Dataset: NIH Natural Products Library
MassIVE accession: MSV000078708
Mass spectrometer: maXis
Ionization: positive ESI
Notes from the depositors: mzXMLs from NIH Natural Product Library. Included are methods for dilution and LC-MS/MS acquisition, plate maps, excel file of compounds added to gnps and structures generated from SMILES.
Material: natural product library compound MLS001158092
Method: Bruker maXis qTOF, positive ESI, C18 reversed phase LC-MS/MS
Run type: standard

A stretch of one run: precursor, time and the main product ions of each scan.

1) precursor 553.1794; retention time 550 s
m/z, интенсивность
551.629, 999
298.346, 588
313.181, 520
550.638, 520
213.128, 445
115.960, 403
299.364, 403
527.950, 386
199.101, 378
264.193, 344
551.362, 344
236.098, 336
263.205, 336
516.814, 336
311.297, 327
452.951, 319
221.922, 294
483.262, 243
100.938, 227
216.922, 218
430.502, 218
534.155, 210
300.359, 201
296.320, 160
551.296, 160
321.054, 151
525.082, 134
191.200, 84

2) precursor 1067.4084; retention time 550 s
m/z, интенсивность
553.370, 999
554.372, 314
555.367, 202
313.180, 120
551.414, 61
537.394, 58
158.960, 46
553.464, 46

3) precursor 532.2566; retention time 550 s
m/z, интенсивность
143.017, 999
115.019, 497
123.116, 214
113.141, 206
144.017, 201
123.896, 193
174.126, 189
105.001, 184
161.025, 184
106.999, 180
133.034, 180
505.354, 180
123.939, 176
127.073, 176
396.093, 176
142.835, 171
265.139, 171
484.365, 171
329.226, 167
396.771, 167
481.522, 167
513.273, 167
529.400, 163
158.963, 159
430.135, 159
117.016, 154
262.163, 150
465.163, 150

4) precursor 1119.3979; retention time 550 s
m/z, интенсивность
537.395, 999
538.398, 404
539.396, 125
540.394, 59
401.932, 49
226.951, 43

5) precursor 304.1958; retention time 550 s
m/z, интенсивность
212.241, 999
98.922, 491
262.146, 448
289.162, 439
169.827, 431
175.118, 310
291.182, 310
213.243, 258
275.155, 233
214.091, 121
222.753, 86

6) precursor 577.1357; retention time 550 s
m/z, интенсивность
240.958, 999
411.147, 469
222.948, 438
241.963, 433
243.961, 412
168.933, 391
409.150, 381
242.958, 340
170.934, 330
575.417, 319
545.321, 268
557.284, 268
557.637, 268
540.355, 252
558.333, 242
372.165, 232
575.362, 232
124.940, 227
441.172, 211
127.078, 206
178.928, 196
188.944, 196
140.936, 185
240.911, 185
371.154, 185
190.809, 180
170.892, 175
178.952, 170

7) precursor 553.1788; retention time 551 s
m/z, интенсивность
550.631, 999
528.613, 518
355.027, 500
299.339, 436
551.632, 400
517.371, 363
518.340, 354
551.123, 336
551.359, 336
369.210, 327
250.246, 318
216.925, 309
298.352, 309
313.187, 309
420.036, 309
184.860, 281
279.081, 272
432.189, 272
298.322, 263
329.226, 263
415.910, 263
524.370, 263
549.900, 182
551.408, 127
145.963, 118
240.044, 118
311.319, 100
312.380, 91

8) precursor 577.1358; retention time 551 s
m/z, интенсивность
240.961, 999
409.145, 550
186.953, 438
411.140, 369
170.935, 353
555.275, 320
557.331, 299
121.088, 294
557.637, 289
168.938, 283
158.974, 278
158.980, 267
235.878, 267
410.152, 262
343.191, 246
177.088, 240
490.323, 235
165.032, 219
226.945, 219
465.198, 219
124.938, 214
537.260, 214
191.134, 208
196.955, 208
242.963, 208
575.404, 203
165.923, 198
178.114, 198

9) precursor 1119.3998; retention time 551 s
m/z, интенсивность
537.394, 999
538.400, 248
539.399, 118
226.947, 55
540.404, 46

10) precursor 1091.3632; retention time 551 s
m/z, интенсивность
577.334, 999
579.332, 659
409.147, 423
578.338, 360
240.959, 240
411.139, 210
580.339, 193
410.154, 111
242.957, 94
537.392, 82
581.342, 59
581.325, 51
412.149, 50
165.913, 46
299.928, 44
306.907, 42
323.158, 40

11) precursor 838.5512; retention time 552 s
m/z, интенсивность
362.932, 999
226.953, 715
158.964, 511
430.914, 315
254.876, 235
294.943, 218
486.843, 218
553.410, 218
568.115, 164
239.080, 160
498.901, 160
577.345, 160
321.272, 155
280.226, 151
538.409, 151
664.657, 146
698.706, 146
240.960, 142
702.874, 138
256.875, 133
565.120, 129
658.289, 129
711.363, 124
537.382, 120
185.898, 115
229.964, 107
434.845, 107
551.104, 93

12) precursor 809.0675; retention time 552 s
m/z, интенсивность
226.951, 999
537.392, 765
158.964, 679
538.389, 459
191.109, 282
407.169, 263
259.928, 253
544.866, 249
297.094, 239
237.126, 234
160.967, 225
171.067, 225
749.382, 215
233.074, 210
559.999, 201
585.162, 191
114.117, 182
332.829, 182
294.104, 177
793.681, 177
443.307, 158
738.498, 158
740.972, 158
245.022, 153
777.482, 153
362.924, 143
227.967, 139
623.332, 139

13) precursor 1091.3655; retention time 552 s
m/z, интенсивность
577.334, 999
579.335, 696
409.146, 359
240.959, 265
578.329, 254
242.959, 161
410.144, 132
580.336, 111
411.142, 88
226.951, 56
581.321, 51
412.144, 47

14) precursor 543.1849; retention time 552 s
m/z, интенсивность
540.403, 999
162.938, 646
329.098, 594
180.946, 552
220.990, 494
216.985, 464
218.973, 441
218.996, 388
331.106, 388
155.022, 341
171.032, 329
250.969, 306
261.009, 306
160.939, 294
232.976, 294
541.396, 294
134.941, 282
193.925, 282
195.925, 282
128.856, 276
222.975, 276
204.988, 264
539.373, 264
153.000, 259
186.123, 259
194.949, 259
196.123, 259
245.018, 259

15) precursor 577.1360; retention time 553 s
m/z, интенсивность
240.960, 999
409.149, 497
168.939, 453
242.956, 420
574.998, 348
557.312, 342
371.154, 337
237.843, 320
131.977, 292
169.019, 292
410.157, 292
162.944, 287
388.857, 281
178.935, 254
186.943, 254
552.627, 248
180.943, 243
110.912, 237
260.212, 237
282.010, 237
244.949, 226
371.204, 221
158.970, 210
211.139, 199
439.329, 199
542.340, 199
575.427, 199
133.111, 193

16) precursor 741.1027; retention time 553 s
m/z, интенсивность
537.388, 999
226.951, 621
332.886, 538
158.960, 346
533.041, 340
228.272, 314
221.137, 307
197.981, 269
227.084, 269
262.249, 250
265.959, 250
378.069, 250
227.129, 237
266.962, 237
700.225, 237
288.295, 230
336.936, 218
200.941, 211
737.473, 211
737.549, 205
488.850, 186
540.386, 179
473.080, 173
738.505, 166
621.488, 160
538.384, 147
519.989, 141
738.555, 128

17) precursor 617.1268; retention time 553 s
m/z, интенсивность
240.961, 999
577.329, 539
409.145, 438
242.957, 389
180.948, 326
231.001, 282
216.981, 276
403.133, 274
411.145, 249
220.979, 244
579.328, 233
578.343, 214
162.934, 203
331.117, 200
329.106, 170
166.951, 167
580.329, 164
182.941, 159
201.249, 159
218.999, 159
222.971, 156
164.955, 150
569.299, 148
208.980, 145
254.961, 145
405.148, 145
158.935, 137
486.174, 137

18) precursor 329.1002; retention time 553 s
m/z, интенсивность
180.944, 999
116.929, 635
164.929, 493
146.937, 449
144.927, 426
259.031, 364
220.979, 342
162.938, 333
204.986, 311
119.927, 302
195.063, 298
204.022, 271
98.975, 258
155.010, 253
268.888, 249
108.923, 240
247.014, 240
137.911, 235
140.978, 222
236.953, 222
142.973, 218
120.945, 209
158.988, 209
164.954, 209
179.015, 209
110.030, 204
170.926, 204
171.028, 200

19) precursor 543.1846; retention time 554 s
m/z, интенсивность
180.946, 999
162.936, 679
182.939, 621
329.105, 553
540.398, 541
219.000, 423
236.991, 359
134.945, 347
204.960, 332
190.944, 324
216.979, 320
331.101, 320
511.143, 317
220.982, 313
218.972, 297
230.995, 297
196.955, 290
234.958, 290
222.970, 286
254.960, 278
510.155, 267
275.053, 263
222.995, 255
208.979, 236
164.934, 233
133.865, 229
249.024, 229
541.425, 229

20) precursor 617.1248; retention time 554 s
m/z, интенсивность
240.958, 999
329.111, 545
409.151, 313
577.327, 290
331.126, 286
287.062, 271
182.942, 261
230.996, 216
331.099, 197
220.981, 195
242.956, 195
410.154, 162
186.947, 160
235.002, 147
154.023, 145
162.938, 143
180.947, 143
303.071, 139
170.939, 135
171.048, 129
181.953, 126
214.980, 120
240.990, 118
162.883, 114
411.147, 114
168.939, 112
173.032, 110
275.056, 110

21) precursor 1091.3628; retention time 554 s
m/z, интенсивность
577.331, 999
579.331, 440
409.143, 360
578.333, 281
242.957, 248
240.959, 180
580.333, 144
410.151, 68
580.410, 63
412.151, 63
581.345, 61
306.892, 58
411.142, 56
279.842, 54
282.274, 48
551.953, 45

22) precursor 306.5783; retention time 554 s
m/z, интенсивность
212.240, 999
116.929, 569
180.943, 569
199.038, 569
152.990, 548
198.968, 548
146.943, 516
200.853, 516
154.998, 505
169.972, 505
194.924, 494
98.975, 462
134.940, 462
258.040, 430
144.943, 419
153.019, 419
118.927, 398
146.916, 398
218.978, 398
258.862, 398
120.106, 376
213.241, 365
222.862, 344
257.130, 344
116.908, 311
114.986, 301
140.997, 301
216.977, 290

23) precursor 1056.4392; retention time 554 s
m/z, интенсивность
537.394, 999
538.398, 885
539.395, 407
540.395, 102

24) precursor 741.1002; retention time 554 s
m/z, интенсивность
158.962, 999
537.417, 786
227.122, 592
226.951, 524
739.458, 485
195.007, 398
540.390, 388
184.889, 378
330.880, 378
156.951, 369
157.108, 369
312.309, 369
308.875, 359
430.926, 349
590.743, 349
204.973, 330
684.779, 330
311.295, 301
486.832, 301
738.527, 301
739.539, 301
601.243, 291
737.462, 281
594.741, 271
538.404, 252
705.480, 252
433.015, 242
240.947, 233

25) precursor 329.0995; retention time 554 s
m/z, интенсивность
180.946, 999
162.935, 789
134.938, 785
164.931, 615
116.932, 445
222.964, 380
158.975, 340
144.934, 311
182.935, 311
204.980, 251
108.925, 247
114.034, 247
104.905, 243
198.920, 230
142.992, 226
202.971, 226
194.926, 210
151.005, 206
234.994, 198
160.952, 194
216.984, 194
218.975, 194
118.951, 190
131.001, 190
167.027, 190
184.940, 190
197.044, 186
126.943, 182

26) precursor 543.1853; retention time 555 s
m/z, интенсивность
180.944, 999
540.400, 992
216.984, 963
162.935, 934
236.950, 877
182.941, 668
234.955, 647
329.102, 647
273.049, 618
247.030, 604
330.108, 582
164.931, 568
218.993, 568
245.011, 568
405.133, 568
202.965, 560
220.975, 560
331.107, 560
259.022, 532
404.150, 532
146.936, 518
232.991, 518
233.014, 510
116.928, 503
230.809, 453
230.996, 453
261.033, 453
333.148, 446

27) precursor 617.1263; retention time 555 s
m/z, интенсивность
240.960, 999
242.954, 498
409.144, 469
329.110, 445
577.346, 441
168.939, 417
331.109, 376
214.945, 352
231.000, 352
578.335, 336
287.063, 332
424.145, 315
289.080, 275
572.000, 259
180.946, 255
170.928, 243
186.952, 243
347.147, 243
218.983, 239
579.318, 235
122.930, 230
142.925, 230
150.157, 218
190.942, 218
204.966, 218
242.089, 218
246.997, 218
182.938, 214

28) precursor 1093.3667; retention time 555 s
m/z, интенсивность
577.335, 999
579.331, 580
578.335, 400
242.958, 290
240.959, 278
409.147, 258
580.331, 206
410.150, 183
226.952, 171
411.146, 121
170.937, 89
581.340, 88
158.964, 70
582.320, 70
577.659, 68
450.188, 57
151.159, 55
315.847, 54
192.130, 52
124.935, 51
250.903, 51
265.968, 51
566.170, 51
574.969, 51
404.886, 50
390.129, 49
456.850, 49
426.238, 48

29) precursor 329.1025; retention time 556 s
m/z, интенсивность
162.935, 999
180.947, 782
182.943, 562
216.982, 388
134.942, 369
164.951, 365
252.967, 334
208.979, 311
152.995, 224
220.979, 224
222.986, 224
181.049, 209
120.924, 198
132.982, 194
202.969, 190
225.990, 190
178.935, 186
185.022, 186
110.920, 182
238.996, 182
186.939, 179
204.984, 179
222.950, 179
146.943, 175
158.025, 175
169.970, 175
160.925, 171
200.082, 171

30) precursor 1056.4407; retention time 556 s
m/z, интенсивность
537.394, 999
538.397, 976
539.395, 384
540.395, 84

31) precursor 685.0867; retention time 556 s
m/z, интенсивность
537.394, 999
171.098, 422
171.157, 335
538.390, 335
230.933, 261
522.438, 248
400.804, 230
334.901, 223
539.396, 217
271.102, 211
369.202, 211
388.853, 205
683.526, 199
557.297, 168
412.147, 161
613.190, 155
683.411, 155
644.254, 143
299.920, 130
371.204, 118
538.592, 118
567.297, 105
254.199, 99

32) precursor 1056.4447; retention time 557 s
m/z, интенсивность
537.393, 999
538.398, 766
539.395, 370
540.396, 88

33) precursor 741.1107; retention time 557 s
m/z, интенсивность
158.963, 999
226.950, 548
174.967, 475
551.126, 387
609.731, 387
226.287, 370
263.970, 354
737.490, 354
311.297, 346
168.936, 322
708.805, 306
700.478, 298
542.160, 274
538.403, 250
161.201, 242
226.778, 226
266.963, 226
242.951, 218
537.399, 210
315.037, 201
602.738, 201
476.081, 193
300.876, 185
498.931, 185
240.960, 161
603.911, 145
241.108, 137
670.347, 121

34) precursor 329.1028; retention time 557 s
m/z, интенсивность
162.932, 999
180.947, 799
134.940, 774
220.977, 599
136.945, 537
146.929, 437
160.987, 437
227.090, 381
167.000, 368
116.932, 350
118.928, 343
153.014, 337
161.978, 331
213.169, 325
225.880, 325
224.998, 319
239.954, 319
165.938, 312
166.927, 312
126.999, 300
202.975, 300
221.081, 300
200.955, 293
247.874, 293
144.958, 287
190.949, 287
163.970, 281
103.929, 275

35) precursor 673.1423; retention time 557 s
m/z, интенсивность
537.396, 999
539.399, 323
162.944, 257
133.008, 224
175.035, 205
294.871, 190
634.661, 190
315.189, 176
645.689, 176
359.877, 171
630.676, 171
403.142, 162
329.120, 157
401.171, 157
670.389, 152
308.096, 138
537.480, 138
571.467, 133
533.096, 128
540.414, 109
538.398, 105
466.111, 100
537.129, 95
539.845, 90
589.342, 90
669.441, 90
538.232, 67
538.588, 52

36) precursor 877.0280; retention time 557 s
m/z, интенсивность
537.390, 999
226.955, 654
538.400, 582
424.862, 381
292.892, 352
365.134, 352
427.759, 338
100.036, 331
265.972, 295
363.283, 295
175.987, 288
329.196, 288
396.829, 273
276.043, 266
361.215, 244
362.278, 244
563.228, 244
390.751, 237
474.879, 237
500.737, 237
539.390, 223
367.212, 216
489.810, 216
494.805, 216
566.042, 208
324.866, 201
540.414, 187
873.113, 187

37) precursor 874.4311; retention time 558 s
m/z, интенсивность
537.384, 999
158.960, 630
252.909, 318
453.534, 284
184.889, 261
435.284, 255
539.404, 244
538.392, 227
785.357, 227
424.756, 204
229.049, 193
357.151, 193
326.835, 187
159.045, 182
331.877, 182
445.050, 182
320.818, 170
543.216, 165
634.827, 159
870.550, 159
540.353, 148
829.602, 148
310.819, 136
352.728, 125
226.952, 114
347.184, 74
815.663, 74
357.118, 57

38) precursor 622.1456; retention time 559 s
m/z, интенсивность
242.956, 999
537.404, 989
182.946, 929
240.957, 777
579.326, 726
313.185, 666
241.968, 646
486.806, 626
164.935, 565
410.160, 565
222.970, 535
475.721, 525
232.999, 515
537.337, 515
249.022, 504
170.936, 495
492.739, 484
143.948, 474
179.938, 474
185.808, 474
211.188, 454
186.057, 444
329.077, 444
605.556, 444
169.039, 404
198.113, 404
338.718, 404
406.125, 393

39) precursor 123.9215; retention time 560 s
m/z, интенсивность
107.072, 999
106.064, 444
103.961, 394
108.078, 343
107.890, 192

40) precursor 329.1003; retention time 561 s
m/z, интенсивность
162.935, 999
230.993, 459
181.037, 390
242.082, 370
220.980, 363
131.003, 356
218.973, 349
178.949, 342
182.940, 342
134.940, 335
169.055, 322
224.958, 315
190.935, 308
232.994, 308
216.980, 301
172.946, 294
162.960, 287
224.986, 287
174.988, 274
122.917, 267
138.951, 267
169.016, 267
208.984, 267
254.983, 267
240.956, 260
160.931, 246
164.970, 246
180.946, 246

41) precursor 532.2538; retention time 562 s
m/z, интенсивность
143.016, 999
216.977, 446
104.997, 431
144.959, 367
162.975, 331
115.024, 302
159.080, 280
173.014, 280
288.001, 266
175.953, 237
320.836, 237
144.022, 223
388.817, 194
129.100, 165
159.025, 165
174.930, 165
253.004, 151
322.989, 144
356.047, 115

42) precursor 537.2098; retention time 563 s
m/z, интенсивность
144.972, 999
107.970, 912
511.222, 912
382.077, 895
137.993, 878
223.889, 878
233.052, 878
370.676, 878
234.990, 861
106.968, 826
462.166, 809
493.734, 809
385.169, 792
341.004, 775
401.940, 775
454.276, 775
277.934, 740
478.468, 740
521.292, 740
503.815, 689
535.272, 689
160.992, 671
254.990, 671
348.308, 671
481.717, 671
108.990, 654
369.192, 654
461.807, 637

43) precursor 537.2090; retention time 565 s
m/z, интенсивность
381.277, 999
120.080, 842
254.018, 813
431.315, 799
210.934, 785
385.157, 785
134.070, 756
532.600, 699
253.007, 656
348.312, 656
344.397, 642
140.917, 628
158.885, 628
219.890, 628
214.933, 613
306.832, 613
426.299, 599
214.910, 585
515.755, 585
531.131, 585
103.040, 571
403.174, 571
437.259, 571
479.771, 571
236.868, 542
250.929, 542
273.154, 542
469.171, 542

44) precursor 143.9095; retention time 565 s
m/z, интенсивность
103.957, 999
121.966, 545
101.952, 318
116.973, 318
118.964, 265
114.965, 257
131.968, 250

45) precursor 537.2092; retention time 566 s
m/z, интенсивность
471.844, 999
299.855, 909
190.083, 863
103.957, 848
396.813, 833
531.462, 802
266.820, 787
235.877, 772
375.774, 772
428.262, 742
447.127, 742
426.785, 712
356.716, 696
436.751, 696
158.933, 681
376.828, 666
489.837, 666
120.080, 651
512.740, 651
535.636, 651
204.933, 621
216.986, 621
477.259, 621
206.941, 606
369.211, 606
474.749, 606
162.967, 590
214.918, 590

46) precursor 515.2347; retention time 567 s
m/z, интенсивность
143.016, 999
115.020, 349
100.113, 274
345.802, 274
211.125, 270
306.899, 265
407.851, 260
182.938, 228
432.333, 228
253.029, 223
225.898, 218
332.861, 218
362.419, 214
301.840, 209
380.880, 205
402.220, 200
145.012, 195
393.928, 195
250.935, 186
396.825, 186
422.253, 181
232.885, 177
245.963, 177
188.905, 172
345.262, 167
228.905, 163
266.904, 163
214.913, 158

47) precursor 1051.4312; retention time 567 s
m/z, интенсивность
537.394, 999
538.394, 512
539.387, 194
895.883, 101
438.896, 85
525.089, 81
129.058, 78
232.935, 74
446.030, 68
741.653, 62
445.819, 60
962.153, 57
163.092, 55
536.959, 55
368.781, 54
798.098, 52
736.696, 51
398.190, 50
555.279, 50
482.661, 48
542.656, 48
291.957, 47
565.304, 47
540.372, 44
540.412, 44
541.701, 44
607.311, 44
537.787, 43

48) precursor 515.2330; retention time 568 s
m/z, интенсивность
143.021, 999
104.999, 944
232.930, 758
140.917, 571
406.719, 571
413.874, 571
399.295, 560
411.856, 549
334.351, 538
331.718, 527
188.922, 516
419.803, 516
247.066, 505
115.022, 494
117.029, 483
214.924, 483
431.840, 472
132.999, 450
273.190, 439
472.146, 439
322.771, 428
486.921, 417
332.080, 406
218.899, 395
264.788, 395
420.146, 384
206.910, 362
250.948, 362

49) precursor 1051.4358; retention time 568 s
m/z, интенсивность
537.391, 999
538.396, 549
539.392, 229
493.867, 165
471.256, 146
538.448, 136
540.400, 133
536.994, 128
443.159, 120
541.354, 117
511.361, 115
369.202, 112
130.159, 109
244.868, 109
466.859, 109
542.804, 93
601.772, 93
874.113, 93
889.609, 91
136.078, 85
418.113, 85
408.257, 83
539.637, 83
896.693, 83
1022.955, 83
537.845, 80
487.026, 77
524.756, 77

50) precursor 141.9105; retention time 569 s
m/z, интенсивность
105.658, 999

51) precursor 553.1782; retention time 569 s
m/z, интенсивность
377.280, 999
302.840, 806
346.913, 782
410.283, 674
214.913, 650
423.076, 650
493.168, 650
391.893, 638
454.959, 626
488.846, 626
168.964, 590
264.044, 590
254.971, 578
292.280, 566
504.740, 566
140.915, 541
295.107, 541
499.905, 530
338.795, 518
411.897, 518
173.992, 481
418.853, 481
294.929, 470
433.939, 457
467.293, 445
115.953, 433
406.245, 433
508.907, 421
